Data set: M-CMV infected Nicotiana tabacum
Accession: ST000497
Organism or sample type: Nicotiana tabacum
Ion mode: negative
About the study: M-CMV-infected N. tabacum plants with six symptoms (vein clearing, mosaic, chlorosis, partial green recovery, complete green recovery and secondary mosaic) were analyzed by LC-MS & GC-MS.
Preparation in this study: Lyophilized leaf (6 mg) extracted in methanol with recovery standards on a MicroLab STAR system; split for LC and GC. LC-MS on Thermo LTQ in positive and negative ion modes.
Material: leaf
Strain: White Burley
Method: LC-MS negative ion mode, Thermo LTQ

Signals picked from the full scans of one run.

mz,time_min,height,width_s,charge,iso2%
521.2,3.17,1.4e3,3,-,-
280.2,3.17,1.4e3,3,-,-
335.2,3.17,1.2e3,4,-,-
600.3,3.17,1.2e3,8,-,-
586.4,3.17,1.1e3,3,-,-
556.3,3.17,1.1e3,11,-,-
313.2,3.17,9.4e2,5,-,-
314.2,3.17,8.9e2,3,-,-
282.2,3.17,8.9e2,2,-,-
471.3,3.17,8.1e2,5,-,-
341.9,3.17,7.9e2,2,-,-
981.2,3.17,7.8e2,3,-,-
928.8,3.17,7.1e2,7,-,-
328.1,3.18,4.5e3,2,-,-
507.2,3.18,3.3e3,2,1,-
511.1,3.18,2.7e3,2,1,-
630.1,3.18,2.4e3,3,1,-
289.3,3.18,2.3e3,3,-,-
632.1,3.18,2.2e3,3,1,-
527.2,3.18,2.1e3,2,-,-
766.0,3.18,2.1e3,2,1,-
752.0,3.18,2.1e3,2,1,-
663.3,3.18,1.6e3,2,1,-
709.4,3.18,1.4e3,3,-,-
820.4,3.18,1.4e3,4,1,-
515.2,3.18,1.2e3,5,-,-
939.3,3.18,1.2e3,2,1,-
710.2,3.18,1.2e3,2,-,-
516.2,3.18,9.5e2,1,-,-
723.4,3.18,7.8e2,6,-,-
529.3,3.18,7.6e2,2,-,-
658.1,3.19,4.9e3,2,-,-
837.3,3.19,4.4e3,4,-,-
656.0,3.19,4.3e3,2,-,-
805.5,3.19,1.9e3,2,-,-
820.7,3.19,1.4e3,5,1,-
250.3,3.19,1.3e3,13,-,-
884.5,3.19,1.2e3,3,1,-
883.4,3.19,1.2e3,2,-,-
303.3,3.19,1.1e3,3,-,-
680.4,3.19,8.3e2,7,-,-
734.4,3.19,7.8e2,4,-,-
413.2,3.20,4.3e3,3,-,-
725.4,3.20,3.2e3,2,1,-
187.1,3.20,2.8e3,3,-,-
226.2,3.20,2.5e3,2,-,-
839.4,3.20,1.5e3,5,1,-
228.3,3.20,1.1e3,5,-,-
449.3,3.21,2.0e3,4,-,-
545.4,3.21,8.0e2,8,-,-
311.3,3.21,7.2e2,6,-,-
229.2,3.22,4.6e3,3,1,-
275.2,3.22,3.4e3,2,-,-
236.9,3.22,2.6e3,6,1,-
405.2,3.22,1.3e3,3,-,-
258.6,3.22,7.7e2,5,-,-
467.3,3.23,4.6e3,3,1,-
423.3,3.23,1.5e3,3,-,-
178.4,3.23,1.5e3,4,-,-
232.1,3.23,1.4e3,9,-,-
399.2,3.23,1.2e3,5,-,-
416.4,3.23,1.1e3,4,-,-
465.2,3.24,3.8e3,5,-,-
533.1,3.24,3.2e3,3,-,-
557.2,3.24,2.6e3,4,1,-
720.4,3.24,1.5e3,3,-,-
348.6,3.24,1.4e3,4,-,-
983.4,3.24,1.4e3,6,1,-
349.1,3.24,1.2e3,3,1,-
596.3,3.24,9.4e2,6,-,-
398.4,3.24,8.6e2,4,-,-
315.2,3.25,5.6e3,2,1,-
573.2,3.25,4.3e3,3,1,-
657.3,3.25,3.2e3,2,-,-
580.7,3.25,2.2e3,3,1,-
693.3,3.25,1.3e3,3,1,-
597.3,3.25,1.3e3,3,-,-
106.2,3.25,1.1e3,17,-,-
981.3,3.25,1.0e3,3,-,-
736.4,3.25,7.7e2,5,1,-
815.2,3.26,2.3e3,2,1,23
578.5,3.26,8.0e2,8,-,-
364.3,3.26,7.8e2,9,-,-
356.6,3.26,7.2e2,3,-,-
451.3,3.26,3.1e3,5,-,-
871.4,3.26,2.4e3,5,-,-
373.2,3.26,2.2e3,3,-,-
480.2,3.26,2.1e3,3,-,-
111.1,3.26,1.9e3,13,-,-
819.3,3.26,1.8e3,3,-,-
585.2,3.26,1.5e3,5,-,-
236.5,3.26,1.2e3,5,-,-
586.2,3.26,9.5e2,11,-,-
670.3,3.27,3.3e3,3,1,-
501.7,3.27,3.2e3,4,-,-
201.1,3.27,1.3e3,3,1,-
176.2,3.27,8.5e2,7,-,-
502.1,3.28,2.3e3,4,-,-
855.4,3.28,1.2e3,5,1,-
342.2,3.28,9.4e2,2,-,-
663.1,3.28,9.0e2,4,-,-
414.3,3.29,5.7e3,3,-,-
907.2,3.29,2.8e3,3,1,20
456.3,3.29,1.4e3,5,-,-
643.0,3.29,8.8e2,7,-,-
363.3,3.29,7.0e2,16,-,-
577.5,3.30,3.0e3,3,-,-
527.3,3.30,2.3e3,2,1,22
503.2,3.30,1.8e3,5,-,-
383.2,3.30,1.6e3,3,-,-
209.1,3.30,1.5e3,2,-,-
513.2,3.30,1.1e3,5,-,-
565.2,3.30,1.1e3,10,-,-
497.2,3.30,1.0e3,3,-,-
563.0,3.30,8.5e2,3,-,-
452.3,3.30,8.3e2,8,-,-
427.2,3.30,7.8e2,26,-,-
425.3,3.31,1.7e3,2,-,-
382.4,3.31,1.6e3,3,-,-
504.1,3.31,1.6e3,4,-,-
518.4,3.31,1.6e3,3,-,-
538.1,3.31,1.5e3,2,-,-
517.2,3.31,1.3e3,9,-,-
872.4,3.31,1.1e3,5,1,-
339.1,3.31,1.1e3,2,-,-
793.2,3.31,1.1e3,3,-,-
592.6,3.31,9.7e2,2,-,-
524.3,3.31,9.0e2,4,-,-
564.0,3.31,8.3e2,4,-,-
453.2,3.31,7.6e2,9,-,-
521.2,3.32,5.9e3,2,1,-
317.3,3.32,3.0e3,3,-,-
519.1,3.32,2.1e3,3,1,-
625.2,3.32,1.5e3,3,-,-
371.3,3.32,1.1e3,3,-,-
494.3,3.32,7.8e2,6,-,-
381.3,3.32,3.8e3,3,-,-
429.3,3.32,3.7e3,3,-,-
254.5,3.32,2.7e3,14,-,-
681.1,3.32,2.6e3,2,1,-
836.7,3.32,1.6e3,5,-,-
333.2,3.32,1.2e3,3,1,-
86.3,3.32,1.1e3,11,-,-
428.4,3.32,9.7e2,7,-,-
652.3,3.32,8.7e2,4,-,-
645.1,3.32,7.5e2,3,-,-
458.5,3.32,7.4e2,5,-,-
605.3,3.32,7.2e2,4,-,-
803.1,3.33,5.7e3,2,1,-
647.1,3.33,4.2e3,2,1,19
559.3,3.33,3.4e3,2,1,-
250.6,3.33,1.8e3,8,-,-
540.2,3.33,1.4e3,8,-,-
401.3,3.33,1.3e3,3,-,-
466.2,3.33,1.3e3,6,-,-
859.6,3.33,1.0e3,2,-,-
421.2,3.33,9.5e2,5,-,-
379.4,3.33,8.3e2,2,-,-
479.3,3.34,2.5e3,4,-,-
712.4,3.34,1.1e3,3,-,-
212.2,3.34,8.1e2,9,-,-
700.4,3.35,2.1e3,3,1,-
465.2,3.36,4.8e3,4,-,-
698.3,3.36,2.8e3,2,-,-
820.7,3.36,2.7e3,2,-,-
618.4,3.36,1.7e3,2,1,-
331.2,3.36,1.7e3,3,-,-
299.2,3.36,1.3e3,2,-,-
720.4,3.36,1.0e3,3,1,-
478.4,3.36,9.8e2,11,-,-
938.3,3.36,7.5e2,3,1,-
578.0,3.37,3.6e3,4,-,-
441.4,3.37,1.3e3,3,-,-
464.5,3.37,1.2e3,5,-,-
669.3,3.37,9.8e2,6,-,-
500.7,3.37,9.2e2,4,-,-
515.3,3.37,8.0e2,3,-,-
208.2,3.37,5.1e3,2,-,-
516.2,3.37,5.0e3,2,-,-
851.3,3.37,2.3e3,2,1,-
249.2,3.37,2.0e3,3,-,-
539.0,3.37,1.8e3,2,-,-
601.3,3.37,1.7e3,3,1,-
521.2,3.37,1.7e3,3,-,-
580.2,3.37,1.5e3,3,1,-
520.4,3.37,1.4e3,2,-,-
579.3,3.37,1.1e3,3,-,-
555.2,3.37,1.0e3,2,1,-
455.2,3.37,1.0e3,7,-,-
561.2,3.37,8.1e2,7,-,-
903.2,3.37,7.1e2,4,-,-
385.3,3.38,4.3e3,2,1,-
197.1,3.38,2.0e3,3,-,-
265.1,3.38,7.9e2,9,-,-
553.3,3.38,7.5e2,9,-,-
869.4,3.38,7.2e2,7,1,-
860.3,3.39,1.3e3,5,-,-
861.3,3.39,1.2e3,3,1,-
314.4,3.39,1.1e3,4,-,-
606.5,3.39,9.3e2,4,-,-
